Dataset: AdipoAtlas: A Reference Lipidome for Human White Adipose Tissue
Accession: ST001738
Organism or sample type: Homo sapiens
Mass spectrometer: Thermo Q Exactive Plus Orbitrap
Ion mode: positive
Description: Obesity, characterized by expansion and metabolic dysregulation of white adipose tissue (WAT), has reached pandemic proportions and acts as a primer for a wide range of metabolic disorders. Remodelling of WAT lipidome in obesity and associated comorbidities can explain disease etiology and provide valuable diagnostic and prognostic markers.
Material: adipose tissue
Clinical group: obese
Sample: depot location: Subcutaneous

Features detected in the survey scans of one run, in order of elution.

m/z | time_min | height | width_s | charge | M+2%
100.758 | 26.23 | 8.0e6 | 5 | - | -
904.878 | 26.23 | 4.5e6 | 4 | 1 | -
904.892 | 26.24 | 2.1e6 | 24 | 1 | -
100.647 | 26.24 | 2.5e7 | 5 | - | -
226.205 | 26.24 | 2.1e6 | 3 | - | -
158.027 | 26.25 | 1.9e7 | 2 | - | -
216.085 | 26.25 | 1.2e7 | 6 | - | -
100.535 | 26.27 | 4.3e7 | 6 | - | -
100.758 | 26.27 | 8.7e6 | 3 | - | -
908.845 | 26.27 | 8.7e6 | 27 | 1 | -
606.553 | 26.28 | 2.7e6 | 20 | - | -
100.647 | 26.29 | 2.7e7 | 9 | - | -
907.842 | 26.31 | 4.3e7 | 28 | - | -
100.536 | 26.31 | 4.2e7 | 7 | - | -
100.759 | 26.31 | 8.7e6 | 9 | - | -
605.550 | 26.31 | 5.2e6 | 23 | - | -
904.785 | 26.32 | 5.8e6 | 19 | 1 | 17
216.085 | 26.33 | 1.2e7 | 5 | - | -
911.794 | 26.33 | 4.1e6 | 57 | 1 | -
928.832 | 26.36 | 2.1e6 | 15 | - | -
102.128 | 26.37 | 5.1e7 | 6 | - | -
103.425 | 26.37 | 2.2e6 | 4 | - | -
102.128 | 26.39 | 5.5e7 | 2 | - | -
103.538 | 26.40 | 3.3e6 | 10 | - | -
100.536 | 26.41 | 3.5e7 | 11 | - | -
100.647 | 26.41 | 2.1e7 | 7 | - | -
102.128 | 26.43 | 6.7e7 | 5 | 1 | -
141.000 | 26.43 | 6.7e6 | 13 | - | -
100.076 | 26.43 | 4.0e6 | 23 | - | -
144.982 | 26.44 | 6.6e6 | 8 | - | -
216.085 | 26.45 | 1.2e7 | 3 | - | -
904.878 | 26.45 | 3.6e6 | 4 | - | -
158.027 | 26.47 | 2.1e7 | 5 | - | -
141.000 | 26.47 | 7.7e6 | 4 | - | -
100.076 | 26.47 | 3.5e6 | 3 | - | -
198.185 | 26.48 | 1.1e7 | 5 | - | -
144.982 | 26.48 | 6.7e6 | 2 | - | -
876.801 | 26.50 | 2.9e6 | 2 | - | -
216.085 | 26.50 | 1.3e7 | 5 | - | -
100.647 | 26.51 | 1.6e7 | 10 | - | -
144.982 | 26.51 | 7.2e6 | 2 | - | -
100.076 | 26.51 | 4.1e6 | 4 | - | -
102.128 | 26.52 | 7.6e7 | 4 | - | -
834.790 | 26.54 | 6.2e6 | 20 | 1 | 24
909.787 | 26.55 | 1.7e7 | 69 | 1 | -
860.806 | 26.55 | 1.0e7 | 18 | - | -
603.534 | 26.55 | 2.9e6 | 17 | - | -
954.847 | 26.55 | 2.6e6 | 21 | - | -
214.084 | 26.56 | 2.0e6 | 8 | - | -
102.128 | 26.56 | 8.5e7 | 3 | - | -
103.538 | 26.56 | 2.6e6 | 7 | - | -
861.810 | 26.57 | 6.1e6 | 20 | - | -
100.076 | 26.57 | 4.0e6 | 3 | - | -
102.128 | 26.59 | 9.1e7 | 2 | - | -
198.185 | 26.59 | 1.2e7 | 4 | - | -
100.536 | 26.60 | 2.1e7 | 7 | - | -
144.982 | 26.60 | 8.2e6 | 5 | - | -
102.128 | 26.61 | 9.2e7 | 2 | 1 | -
925.761 | 26.62 | 6.4e6 | 58 | - | -
198.185 | 26.62 | 1.2e7 | 3 | - | -
141.000 | 26.62 | 7.6e6 | 7 | 1 | -
102.128 | 26.64 | 9.6e7 | 3 | 1 | -
100.076 | 26.64 | 4.2e6 | 5 | - | -
926.765 | 26.64 | 3.7e6 | 61 | - | -
886.822 | 26.65 | 2.5e6 | 16 | 1 | -
884.806 | 26.65 | 2.3e6 | 16 | - | -
144.982 | 26.66 | 8.7e6 | 6 | - | -
215.089 | 26.67 | 2.3e6 | 10 | - | -
102.128 | 26.68 | 9.9e7 | 3 | - | -
141.000 | 26.68 | 7.8e6 | 6 | - | -
158.027 | 26.69 | 2.5e7 | 4 | - | -
100.536 | 26.69 | 1.3e7 | 9 | - | -
146.980 | 26.69 | 4.3e6 | 10 | - | -
102.128 | 26.71 | 1.0e8 | 2 | 1 | -
100.647 | 26.71 | 3.1e6 | 2 | - | -
100.759 | 26.71 | 2.3e6 | 6 | - | -
103.426 | 26.72 | 4.1e6 | 21 | - | -
876.801 | 26.72 | 2.3e6 | 2 | - | -
100.076 | 26.73 | 4.3e6 | 6 | - | -
910.821 | 26.74 | 2.5e6 | 21 | - | -
158.027 | 26.75 | 2.6e7 | 5 | - | -
214.095 | 26.75 | 2.5e6 | 6 | - | -
215.089 | 26.75 | 2.3e6 | 6 | - | -
956.863 | 26.77 | 2.0e7 | 21 | 1 | 23
144.982 | 26.77 | 9.3e6 | 5 | - | -
149.023 | 26.77 | 2.3e6 | 16 | - | -
158.027 | 26.78 | 2.5e7 | 3 | - | -
145.017 | 26.81 | 2.0e6 | 31 | 1 | -
146.980 | 26.82 | 4.4e6 | 4 | - | -
158.027 | 26.83 | 2.6e7 | 3 | - | -
961.819 | 26.84 | 2.4e6 | 33 | 1 | 23
198.185 | 26.86 | 1.5e7 | 18 | - | -
214.095 | 26.86 | 2.2e6 | 10 | - | -
103.956 | 26.89 | 2.6e6 | 6 | - | -
158.027 | 26.90 | 2.6e7 | 3 | - | -
100.536 | 26.90 | 4.5e6 | 9 | - | -
149.023 | 26.90 | 2.5e6 | 6 | - | -
214.084 | 26.91 | 2.2e6 | 11 | - | -
100.076 | 26.92 | 4.3e6 | 12 | - | -
866.817 | 26.92 | 4.3e6 | 19 | 1 | 20
158.027 | 26.93 | 2.6e7 | 2 | - | -
141.000 | 26.94 | 7.9e6 | 16 | - | -
893.836 | 26.96 | 8.3e6 | 19 | 1 | 9
214.085 | 26.98 | 2.2e6 | 3 | - | -
892.832 | 26.99 | 1.3e7 | 18 | - | -
103.426 | 26.99 | 2.1e6 | 3 | - | -
149.023 | 27.00 | 2.7e6 | 8 | - | -
145.017 | 27.00 | 2.0e6 | 7 | - | -
918.848 | 27.01 | 5.9e6 | 25 | - | -
214.085 | 27.01 | 2.8e6 | 16 | - | -
890.817 | 27.01 | 2.3e6 | 16 | 1 | -
141.000 | 27.02 | 8.0e6 | 4 | - | -
103.956 | 27.03 | 3.0e6 | 7 | - | -
100.076 | 27.04 | 4.3e6 | 4 | - | -
935.803 | 27.06 | 8.4e6 | 40 | - | -
149.023 | 27.07 | 2.6e6 | 3 | - | -
936.806 | 27.08 | 5.6e6 | 39 | - | -
141.000 | 27.09 | 8.7e6 | 5 | - | -
103.956 | 27.12 | 2.8e6 | 3 | - | -
214.095 | 27.13 | 2.2e6 | 19 | - | -
158.027 | 27.13 | 2.8e7 | 11 | 1 | -
951.777 | 27.13 | 4.1e6 | 37 | 1 | 24
103.132 | 27.14 | 9.0e6 | 2 | - | -
214.084 | 27.14 | 2.6e6 | 12 | - | -
149.023 | 27.15 | 2.7e6 | 2 | - | -
103.132 | 27.18 | 9.6e6 | 3 | - | -
141.000 | 27.18 | 8.7e6 | 3 | - | -
149.023 | 27.19 | 2.8e6 | 7 | - | -
198.185 | 27.20 | 1.6e7 | 19 | - | -
100.076 | 27.20 | 4.5e6 | 18 | - | -
214.095 | 27.20 | 2.2e6 | 4 | - | -
214.085 | 27.23 | 2.4e6 | 10 | - | -
118.087 | 27.25 | 2.0e6 | 21 | - | -
141.000 | 27.26 | 8.2e6 | 2 | - | -
199.189 | 27.26 | 2.4e6 | 56 | - | -
215.089 | 27.26 | 2.9e6 | 112 | - | -
141.000 | 27.28 | 8.5e6 | 7 | - | -
212.074 | 27.29 | 2.4e6 | 70 | - | -
158.027 | 27.30 | 2.7e7 | 7 | 1 | -
214.085 | 27.30 | 2.6e6 | 7 | - | -
103.956 | 27.32 | 3.1e6 | 7 | - | -
214.095 | 27.32 | 2.4e6 | 10 | - | -
146.980 | 27.34 | 6.0e6 | 92 | - | -
144.982 | 27.35 | 1.3e7 | 10 | - | -
103.956 | 27.39 | 3.2e6 | 4 | - | -
214.084 | 27.39 | 2.5e6 | 11 | - | -
888.838 | 27.41 | 2.3e6 | 17 | - | -
214.095 | 27.41 | 2.1e6 | 7 | - | -
100.076 | 27.42 | 4.5e6 | 5 | - | -
836.806 | 27.45 | 4.7e6 | 27 | 1 | 18
863.825 | 27.45 | 3.5e6 | 29 | - | -
841.761 | 27.45 | 2.8e6 | 23 | - | -
867.777 | 27.45 | 3.3e6 | 26 | - | -
149.023 | 27.45 | 2.9e6 | 12 | - | -
103.956 | 27.45 | 2.9e6 | 3 | - | -
214.085 | 27.47 | 2.4e6 | 11 | - | -
199.189 | 27.48 | 2.3e6 | 15 | - | -
214.095 | 27.48 | 2.1e6 | 15 | - | -
862.822 | 27.49 | 5.6e6 | 29 | - | -
103.956 | 27.49 | 3.0e6 | 3 | - | -
563.540 | 27.51 | 2.3e6 | 23 | - | -
158.027 | 27.52 | 2.8e7 | 6 | 1 | -
141.000 | 27.54 | 8.7e6 | 6 | - | -
214.085 | 27.54 | 2.7e6 | 26 | - | -
103.956 | 27.56 | 3.2e6 | 8 | - | -
866.817 | 27.57 | 3.0e6 | 17 | - | -
944.864 | 27.58 | 2.6e6 | 25 | - | -
158.027 | 27.59 | 2.8e7 | 7 | - | -
149.023 | 27.59 | 2.9e6 | 3 | - | -
100.076 | 27.64 | 4.8e6 | 15 | - | -
897.788 | 27.65 | 5.4e6 | 24 | 1 | -
913.762 | 27.65 | 3.1e6 | 27 | 1 | -
892.832 | 27.66 | 1.7e7 | 18 | 1 | 20
214.084 | 27.66 | 2.5e6 | 17 | - | -
149.023 | 27.67 | 3.1e6 | 3 | - | -
920.854 | 27.68 | 3.2e6 | 25 | - | -
919.851 | 27.71 | 9.4e6 | 25 | - | -
159.011 | 27.71 | 2.8e6 | 40 | - | -
214.095 | 27.72 | 2.2e6 | 11 | - | -
918.848 | 27.73 | 1.5e7 | 25 | - | -
923.803 | 27.73 | 5.1e6 | 35 | 1 | 24
939.777 | 27.74 | 3.4e6 | 35 | 1 | -
149.023 | 27.76 | 3.0e6 | 6 | - | -
100.076 | 27.77 | 4.3e6 | 3 | - | -
214.085 | 27.79 | 2.3e6 | 9 | - | -
149.023 | 27.81 | 2.9e6 | 4 | - | -
144.982 | 27.86 | 1.2e7 | 10 | - | -
141.000 | 27.86 | 8.8e6 | 17 | - | -
214.095 | 27.86 | 2.6e6 | 12 | - | -
158.027 | 27.88 | 2.8e7 | 15 | - | -
149.023 | 27.90 | 3.0e6 | 4 | - | -
100.076 | 27.93 | 4.7e6 | 9 | - | -
198.185 | 27.95 | 1.7e7 | 49 | - | -
214.084 | 27.98 | 2.6e6 | 11 | - | -
159.011 | 28.02 | 2.5e6 | 40 | - | -
141.000 | 28.03 | 8.4e6 | 8 | - | -
214.095 | 28.03 | 2.3e6 | 13 | - | -
141.000 | 28.05 | 8.7e6 | 4 | - | -
103.956 | 28.05 | 3.1e6 | 12 | - | -
214.085 | 28.06 | 2.8e6 | 11 | - | -
